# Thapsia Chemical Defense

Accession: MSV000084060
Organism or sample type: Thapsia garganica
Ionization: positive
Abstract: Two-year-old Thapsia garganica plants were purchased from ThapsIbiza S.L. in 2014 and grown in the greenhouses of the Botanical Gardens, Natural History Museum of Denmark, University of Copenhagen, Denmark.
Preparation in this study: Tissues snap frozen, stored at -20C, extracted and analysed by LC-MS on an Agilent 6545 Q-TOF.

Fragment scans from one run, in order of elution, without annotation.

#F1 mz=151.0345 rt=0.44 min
65.037 (127);
68.982 (1000);
69.013 (37);
69.142 (103)

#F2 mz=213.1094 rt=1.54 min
55.030 (353);
55.064 (18);
55.934 (84);
55.947 (23);
70.088 (12);
82.980 (123);
84.960 (1000);
85.018 (32);
95.016 (36);
96.960 (942);
96.996 (30);
97.982 (32);
131.930 (65);
132.002 (49);
147.082 (24)

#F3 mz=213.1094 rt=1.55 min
55.934 (815);
55.973 (30);
56.039 (41);
56.942 (636);
56.964 (262);
68.996 (202);
72.936 (240);
72.961 (26);
84.960 (1000);
85.006 (38);
106.955 (302);
106.988 (25);
116.061 (498);
116.110 (43);
116.129 (36);
202.794 (64);
210.028 (478);
210.097 (37)

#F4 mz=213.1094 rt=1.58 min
56.942 (257);
84.959 (1000);
84.987 (47);
85.006 (46);
96.961 (606);
96.996 (57);
97.014 (24);
97.971 (518);
97.989 (122);
98.004 (39);
98.020 (41);
101.939 (509);
113.939 (177);
186.898 (580);
186.965 (39);
210.248 (52)

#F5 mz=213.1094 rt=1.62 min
55.934 (995);
55.958 (92);
55.973 (76);
83.929 (1000);
83.967 (63);
83.977 (65);
84.082 (18);
109.103 (610);
125.985 (465);
145.025 (423);
147.081 (939);
147.105 (127);
147.147 (29);
171.982 (361);
213.109 (724)

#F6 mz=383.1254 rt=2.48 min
86.094 (13);
131.082 (9);
149.097 (29);
183.068 (51);
301.131 (126);
309.698 (13);
325.173 (35);
339.145 (35);
340.135 (50);
342.143 (22);
342.170 (47);
366.287 (8);
381.304 (6);
381.424 (19);
383.125 (1000)

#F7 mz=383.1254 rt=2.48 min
57.068 (120);
79.053 (536);
79.079 (48);
81.067 (232);
83.049 (416);
102.093 (26);
127.006 (1000);
127.064 (67);
127.077 (43);
156.031 (80);
163.208 (263);
176.067 (23)

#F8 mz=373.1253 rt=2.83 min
171.005 (29);
172.939 (21);
175.036 (52);
202.798 (11);
203.032 (396);
203.087 (14);
260.817 (14);
262.044 (1000);
262.128 (28);
262.159 (28);
262.191 (15);
262.294 (17);
262.770 (57);
284.266 (27);
285.082 (62);
300.859 (40);
373.125 (237)

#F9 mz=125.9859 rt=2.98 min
40.969 (1000);
56.964 (179);
56.994 (17);
84.956 (16)

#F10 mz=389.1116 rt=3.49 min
73.045 (14);
149.045 (861);
149.106 (26);
207.031 (164);
223.063 (1000);
223.142 (32);
223.244 (12);
224.063 (41);
265.019 (18);
266.996 (38);
281.051 (397);
282.051 (39);
293.243 (21);
297.082 (294);
298.084 (32);
355.071 (132);
356.064 (12);
371.100 (47)

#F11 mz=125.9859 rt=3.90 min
40.968 (758);
62.954 (21);
84.958 (1000);
84.993 (45);
85.112 (31)

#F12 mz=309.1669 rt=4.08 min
56.964 (1000);
57.004 (33);
69.068 (522);
109.100 (617);
118.896 (458);
118.910 (122);
120.882 (691);
136.931 (684);
188.967 (463);
254.941 (783);
255.006 (50);
255.028 (23);
294.154 (113)

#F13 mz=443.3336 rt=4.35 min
213.068 (432);
213.118 (45);
213.138 (14);
250.042 (274);
401.691 (105);
443.334 (1000)

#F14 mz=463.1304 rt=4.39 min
73.045 (34);
149.044 (271);
167.054 (28);
207.033 (47);
222.947 (21);
223.063 (1000);
223.138 (23);
224.066 (32);
267.000 (78);
281.051 (517);
282.053 (26);
297.082 (598);
298.080 (34);
341.015 (122);
355.068 (358);
371.100 (286);
429.088 (36);
445.122 (48)

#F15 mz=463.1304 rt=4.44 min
73.046 (127);
133.013 (16);
149.044 (188);
207.032 (400);
223.064 (847);
223.158 (13);
224.063 (58);
265.021 (16);
266.999 (157);
281.051 (1000);
281.115 (36);
282.051 (56);
297.081 (61);
298.080 (15);
341.019 (79);
355.069 (250);
356.070 (14);
371.102 (20)

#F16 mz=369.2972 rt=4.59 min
45.032 (423);
97.030 (310);
105.069 (1000);
213.184 (22);
281.026 (371);
295.192 (158);
350.916 (108)

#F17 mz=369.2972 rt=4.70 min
57.070 (1000);
60.067 (164);
62.981 (517);
190.168 (235)

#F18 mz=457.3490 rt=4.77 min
57.031 (6);
109.101 (24);
120.088 (41);
120.964 (48);
194.999 (32);
195.171 (37);
337.274 (147);
337.370 (6);
337.683 (6);
439.224 (8);
454.401 (7);
454.864 (14);
457.350 (1000)

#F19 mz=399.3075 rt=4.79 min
161.095 (1000);
161.160 (44);
230.192 (623);
381.275 (728);
381.319 (48);
381.366 (35);
399.313 (264)

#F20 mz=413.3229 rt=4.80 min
67.053 (1000);
67.076 (132);
67.095 (145);
413.323 (917)

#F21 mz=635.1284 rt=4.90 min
101.071 (183);
147.072 (25);
349.209 (198);
456.187 (181);
635.126 (1000)

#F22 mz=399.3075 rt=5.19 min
86.975 (956);
93.069 (522);
93.088 (156);
103.957 (1000);
112.993 (51);
113.066 (249);
184.906 (577);
323.224 (833);
323.303 (39);
353.997 (189)

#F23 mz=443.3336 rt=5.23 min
83.049 (236);
95.010 (145);
95.049 (10);
443.337 (1000)

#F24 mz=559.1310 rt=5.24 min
83.048 (865);
83.091 (58);
124.937 (743);
124.991 (54);
206.901 (62);
211.038 (240);
249.988 (376);
250.995 (282);
253.112 (394);
253.129 (171);
318.395 (247);
447.214 (463);
559.134 (1000)

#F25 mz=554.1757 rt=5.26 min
223.063 (182);
281.051 (58);
297.084 (45);
355.071 (148);
356.071 (10);
371.102 (1000);
371.197 (30);
372.101 (49);
445.121 (12);
519.139 (15)

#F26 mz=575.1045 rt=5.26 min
319.117 (12);
438.892 (9);
512.314 (8);
575.105 (1000)

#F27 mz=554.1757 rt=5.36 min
46.064 (28);
89.059 (38);
207.033 (65);
211.171 (40);
223.064 (384);
266.999 (169);
281.055 (105);
282.049 (40);
297.084 (47);
341.018 (34);
355.071 (1000);
355.142 (26);
355.175 (19);
371.102 (283);
372.100 (42);
374.298 (22);
429.086 (37);
494.234 (17)

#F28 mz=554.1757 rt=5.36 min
45.015 (83);
45.032 (42);
60.046 (47);
73.047 (1000);
73.090 (23);
89.061 (79);
147.065 (121);
190.999 (59);
191.969 (27);
207.032 (603);
223.065 (159);
266.999 (849);
281.051 (455);
281.143 (44);
281.839 (25);
282.054 (131);
341.018 (38);
355.070 (174)

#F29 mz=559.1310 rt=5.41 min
559.387 (1000);
559.412 (674);
559.491 (90);
559.515 (181)

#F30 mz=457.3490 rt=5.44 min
55.053 (168);
90.978 (270);
95.084 (217);
95.129 (6);
154.957 (49);
193.184 (280);
193.226 (38);
399.272 (159);
399.314 (19);
457.348 (1000)

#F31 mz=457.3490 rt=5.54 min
64.978 (36);
83.084 (23);
304.713 (42);
320.862 (34);
439.062 (7);
454.389 (7);
457.349 (1000)

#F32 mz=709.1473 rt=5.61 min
45.034 (44);
161.020 (16);
185.923 (8);
200.950 (76);
202.216 (60);
284.813 (10);
331.862 (33);
366.187 (34);
485.107 (29);
503.203 (73);
503.248 (11);
505.222 (42);
567.307 (66);
619.491 (74);
681.823 (16);
704.846 (21);
705.063 (21);
709.147 (1000)

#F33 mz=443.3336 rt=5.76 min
45.812 (69);
54.265 (108);
54.280 (20);
138.606 (42);
344.721 (130);
443.337 (1000)

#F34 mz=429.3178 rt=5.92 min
184.892 (400);
227.172 (298);
421.064 (42);
429.315 (1000)

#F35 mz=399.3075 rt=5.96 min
90.976 (1000);
91.006 (95);
317.916 (316);
384.104 (186)

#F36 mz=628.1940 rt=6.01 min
73.047 (48);
149.045 (38);
207.031 (29);
223.063 (358);
266.998 (52);
281.051 (141);
282.055 (24);
297.082 (102);
341.019 (128);
355.070 (1000);
355.163 (26);
356.070 (64);
371.102 (717);
371.196 (18);
372.099 (49);
415.252 (33);
429.089 (231);
445.120 (89)

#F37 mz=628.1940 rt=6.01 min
45.015 (48);
73.046 (897);
73.089 (27);
147.065 (123);
149.046 (96);
191.002 (47);
207.032 (465);
223.064 (226);
248.988 (29);
250.965 (27);
266.999 (1000);
268.979 (25);
281.051 (635);
324.985 (52);
341.019 (265);
342.018 (46);
355.070 (337);
356.070 (28)

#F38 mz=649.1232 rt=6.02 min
255.117 (8);
313.841 (6);
510.876 (20);
645.039 (8);
649.125 (1000)

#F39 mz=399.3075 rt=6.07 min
69.069 (388);
81.927 (41);
233.249 (229);
394.987 (243);
399.310 (1000)

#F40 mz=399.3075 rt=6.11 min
43.048 (218);
91.879 (307);
123.298 (303);
123.312 (102);
399.305 (1000)

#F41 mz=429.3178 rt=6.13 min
216.929 (138);
216.966 (8);
261.130 (62);
429.322 (1000)

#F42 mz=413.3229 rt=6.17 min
90.976 (1000);
196.875 (299);
196.899 (43);
328.114 (658);
328.155 (57);
400.069 (98)

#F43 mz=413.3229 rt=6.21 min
66.993 (505);
83.085 (1000);
218.024 (288);
413.320 (327)

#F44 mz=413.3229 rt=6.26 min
50.863 (91);
56.079 (54);
78.641 (439);
78.659 (113);
285.617 (182);
413.328 (1000)

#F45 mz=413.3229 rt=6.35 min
43.055 (135);
90.976 (312);
91.012 (34);
91.026 (38);
91.979 (1000);
92.031 (25);
269.760 (64);
342.154 (56);
413.320 (610)

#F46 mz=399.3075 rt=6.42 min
46.094 (357);
80.861 (360);
108.322 (229);
289.871 (1000);
346.888 (155)

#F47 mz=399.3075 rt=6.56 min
115.798 (143);
399.306 (1000)

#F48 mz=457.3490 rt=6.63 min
215.089 (175);
215.121 (19);
261.132 (73);
454.659 (52);
457.353 (1000)

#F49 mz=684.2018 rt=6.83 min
42.999 (103);
73.046 (1000);
73.080 (44);
147.065 (447);
149.044 (63);
207.032 (121);
221.083 (273);
223.063 (161);
266.999 (146);
267.817 (43);
281.049 (252);
324.987 (122);
341.019 (1000);
341.235 (41);
342.018 (47);
355.071 (286);
400.983 (220);
429.084 (70)

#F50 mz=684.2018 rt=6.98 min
73.046 (87);
147.065 (71);
207.031 (45);
221.083 (317);
223.065 (17);
250.967 (18);
281.051 (113);
295.101 (55);
341.018 (318);
355.070 (451);
400.981 (17);
429.089 (1000);
429.195 (33);
430.090 (90);
445.116 (16);
489.053 (31);
563.066 (24);
684.202 (481)

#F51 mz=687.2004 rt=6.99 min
133.087 (59);
147.066 (33);
223.078 (44);
252.959 (14);
270.087 (19);
282.048 (42);
327.990 (26);
341.020 (19);
343.012 (103);
357.073 (48);
357.212 (23);
429.090 (26);
430.090 (16);
431.085 (76);
432.083 (30);
673.098 (23);
682.571 (14);
687.201 (1000)

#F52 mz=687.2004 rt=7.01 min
134.086 (8);
134.992 (7);
222.084 (15);
284.026 (19);
343.017 (74);
343.064 (8);
355.067 (51);
355.927 (17);
357.066 (25);
429.093 (5);
431.086 (37);
432.087 (156);
432.178 (9);
503.307 (8);
657.186 (7);
682.643 (6);
683.212 (18);
687.203 (1000)

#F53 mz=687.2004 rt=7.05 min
73.045 (93);
221.084 (264);
335.989 (178);
342.018 (170);
343.020 (410);
344.018 (179);
355.071 (83);
356.070 (392);
357.068 (90);
358.068 (232);
429.093 (312);
430.086 (191);
431.088 (442);
432.089 (849);
432.320 (75);
488.270 (99);
654.150 (210);
687.200 (1000)

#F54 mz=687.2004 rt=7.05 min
73.047 (1000);
75.044 (189);
147.065 (249);
148.070 (106);
208.032 (183);
221.083 (188);
222.085 (195);
223.081 (105);
238.964 (157);
282.052 (186);
341.017 (193);
342.021 (319);
343.016 (276);
344.018 (174);
355.070 (164);
358.071 (190);
401.986 (262);
402.982 (126)

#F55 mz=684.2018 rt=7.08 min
45.015 (73);
73.046 (833);
73.089 (33);
102.092 (35);
147.066 (484);
148.067 (68);
207.032 (251);
221.084 (335);
267.000 (295);
281.050 (183);
324.988 (54);
325.987 (24);
341.018 (1000);
341.087 (28);
355.069 (161);
356.068 (40);
400.988 (93);
429.080 (24)

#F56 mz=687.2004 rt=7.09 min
74.050 (186);
148.066 (141);
221.085 (302);
222.088 (488);
268.996 (183);
284.050 (157);
341.017 (315);
344.019 (148);
357.064 (211);
358.070 (286);
402.984 (159);
417.037 (167);
430.090 (203);
431.088 (732);
432.088 (1000);
446.123 (151);
474.999 (209);
687.198 (604)

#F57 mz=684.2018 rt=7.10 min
207.034 (31);
221.083 (150);
222.085 (29);
223.060 (18);
281.050 (124);
295.103 (42);
341.018 (278);
342.016 (23);
355.070 (288);
356.067 (23);
400.983 (23);
429.088 (1000);
429.170 (22);
430.090 (75);
445.121 (30);
473.019 (19);
489.055 (34);
684.202 (331)

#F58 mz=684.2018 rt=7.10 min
45.015 (53);
73.046 (764);
147.065 (443);
148.064 (31);
207.032 (437);
208.034 (46);
221.085 (408);
265.019 (37);
266.998 (169);
281.052 (191);
324.986 (29);
326.966 (47);
341.018 (1000);
341.347 (25);
342.017 (164);
355.070 (132);
400.985 (123);
429.094 (26)

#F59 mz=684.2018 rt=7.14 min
59.049 (65);
73.047 (632);
147.066 (518);
190.999 (33);
207.032 (205);
221.084 (207);
223.064 (67);
266.999 (360);
281.053 (140);
324.986 (143);
339.039 (48);
341.018 (1000);
341.156 (32);
342.024 (45);
355.070 (241);
400.985 (132);
415.031 (30);
475.005 (38)

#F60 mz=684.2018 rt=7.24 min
102.091 (109);
147.063 (59);
207.032 (171);
215.165 (70);
220.139 (48);
221.083 (269);
281.054 (183);
295.100 (213);
341.016 (392);
355.068 (547);
385.371 (47);
429.087 (1000);
430.217 (41);
431.315 (41);
489.055 (73);
563.070 (41);
651.146 (77);
684.203 (441)

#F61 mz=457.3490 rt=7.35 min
130.159 (99);
130.173 (36);
269.240 (13);
402.879 (42);
457.353 (1000)

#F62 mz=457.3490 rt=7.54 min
230.181 (16);
294.064 (128);
353.225 (419);
353.263 (41);
455.048 (14);
457.356 (1000)

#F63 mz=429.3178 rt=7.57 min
254.988 (17);
427.717 (24);
429.319 (1000)

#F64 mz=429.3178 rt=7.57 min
175.308 (263);
429.318 (1000)

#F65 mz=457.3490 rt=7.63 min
347.235 (20);
457.351 (1000)

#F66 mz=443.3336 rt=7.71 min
60.044 (196);
443.336 (1000)

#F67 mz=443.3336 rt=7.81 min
65.767 (103);
443.337 (1000)

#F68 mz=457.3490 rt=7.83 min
455.154 (28);
457.350 (1000)

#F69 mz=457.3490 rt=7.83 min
335.678 (128);
457.348 (1000)

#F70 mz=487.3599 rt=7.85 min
60.044 (201);
60.059 (38);
60.073 (15);
82.000 (31);
186.223 (77);
305.156 (229);
305.203 (10);
452.546 (16);
487.363 (1000)

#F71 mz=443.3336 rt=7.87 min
261.135 (111);
443.335 (1000)

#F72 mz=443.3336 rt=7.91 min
86.429 (48);
443.336 (1000)

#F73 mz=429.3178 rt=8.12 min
279.333 (133);
341.864 (167);
429.323 (1000)

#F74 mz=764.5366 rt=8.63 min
60.044 (516);
60.082 (19);
60.092 (12);
102.091 (1000);
102.129 (56);
719.544 (12);
761.136 (11);
764.537 (363)
